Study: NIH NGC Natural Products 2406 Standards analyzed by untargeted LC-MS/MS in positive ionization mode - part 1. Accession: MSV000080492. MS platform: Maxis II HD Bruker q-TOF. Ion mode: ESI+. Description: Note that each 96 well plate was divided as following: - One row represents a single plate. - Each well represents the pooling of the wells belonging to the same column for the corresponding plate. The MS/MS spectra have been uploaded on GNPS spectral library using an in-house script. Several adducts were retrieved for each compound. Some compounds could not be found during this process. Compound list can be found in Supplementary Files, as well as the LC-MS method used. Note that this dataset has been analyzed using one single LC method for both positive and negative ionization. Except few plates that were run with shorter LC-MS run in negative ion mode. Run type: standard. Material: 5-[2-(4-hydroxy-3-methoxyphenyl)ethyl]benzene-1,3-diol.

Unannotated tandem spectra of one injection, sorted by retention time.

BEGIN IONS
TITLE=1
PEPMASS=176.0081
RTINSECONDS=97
86.004 58
95.010 100
96.000 24
97.004 12
98.016 9
104.016 36
116.005 72
118.993 5
125.010 10
END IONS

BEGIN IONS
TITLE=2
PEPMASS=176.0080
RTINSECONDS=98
76.997 13
86.990 11
95.009 100
95.999 21
104.014 48
116.007 25
118.000 11
125.013 9
129.006 8
152.987 6
END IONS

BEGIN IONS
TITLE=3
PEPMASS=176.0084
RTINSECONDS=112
77.989 6
79.905 2
85.995 5
86.992 14
87.985 6
87.999 7
95.009 100
104.015 28
105.017 4
116.006 32
118.944 6
125.012 9
155.010 4
END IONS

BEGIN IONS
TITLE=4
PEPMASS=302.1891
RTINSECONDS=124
84.081 45
85.089 26
100.040 20
102.091 84
103.095 7
144.103 44
154.088 10
161.130 38
162.128 6
165.103 11
184.097 11
201.124 100
202.128 12
243.134 53
END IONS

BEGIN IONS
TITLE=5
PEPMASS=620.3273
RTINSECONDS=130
84.082 20
102.091 6
184.097 5
201.126 12
231.103 5
239.071 8
257.083 41
258.089 6
271.108 5
320.157 100
320.658 23
401.239 6
601.358 42
602.363 9
END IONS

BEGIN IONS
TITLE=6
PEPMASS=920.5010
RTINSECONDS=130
84.081 20
102.091 8
201.124 33
257.080 28
320.157 100
320.656 34
439.192 9
601.360 48
602.362 19
603.365 9
620.330 15
620.849 9
639.309 75
640.308 20
END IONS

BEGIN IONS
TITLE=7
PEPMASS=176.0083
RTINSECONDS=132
86.004 32
94.953 10
94.985 7
95.011 100
96.001 8
97.005 12
104.015 41
105.012 7
107.002 10
116.005 35
117.006 9
118.993 8
125.012 24
136.063 9
END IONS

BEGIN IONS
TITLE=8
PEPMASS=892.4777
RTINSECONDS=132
149.082 1
579.305 1
675.407 1
890.375 1
892.482 100
END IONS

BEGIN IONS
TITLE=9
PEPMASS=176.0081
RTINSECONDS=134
86.984 8
94.982 8
95.009 100
95.999 34
102.956 8
104.014 87
106.999 18
116.006 93
118.995 22
125.010 27
137.008 11
138.976 6
146.010 10
147.003 8
END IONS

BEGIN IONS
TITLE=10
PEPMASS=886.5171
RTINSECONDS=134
89.060 57
95.046 32
111.045 37
133.087 100
155.069 20
177.114 25
199.098 25
243.119 55
283.171 18
287.147 44
331.170 38
869.502 95
870.494 29
886.528 56
END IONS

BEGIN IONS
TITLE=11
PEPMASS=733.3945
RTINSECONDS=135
102.091 49
115.039 100
154.083 30
168.102 28
184.095 28
201.125 42
219.137 32
283.136 21
315.154 79
419.249 68
515.270 62
573.133 25
596.336 23
733.396 21
END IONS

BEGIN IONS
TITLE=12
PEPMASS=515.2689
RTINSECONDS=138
87.044 23
100.039 15
102.091 33
115.039 100
116.042 13
183.113 10
184.095 19
201.125 55
216.127 9
283.128 34
315.156 96
320.157 11
401.244 21
515.276 11
END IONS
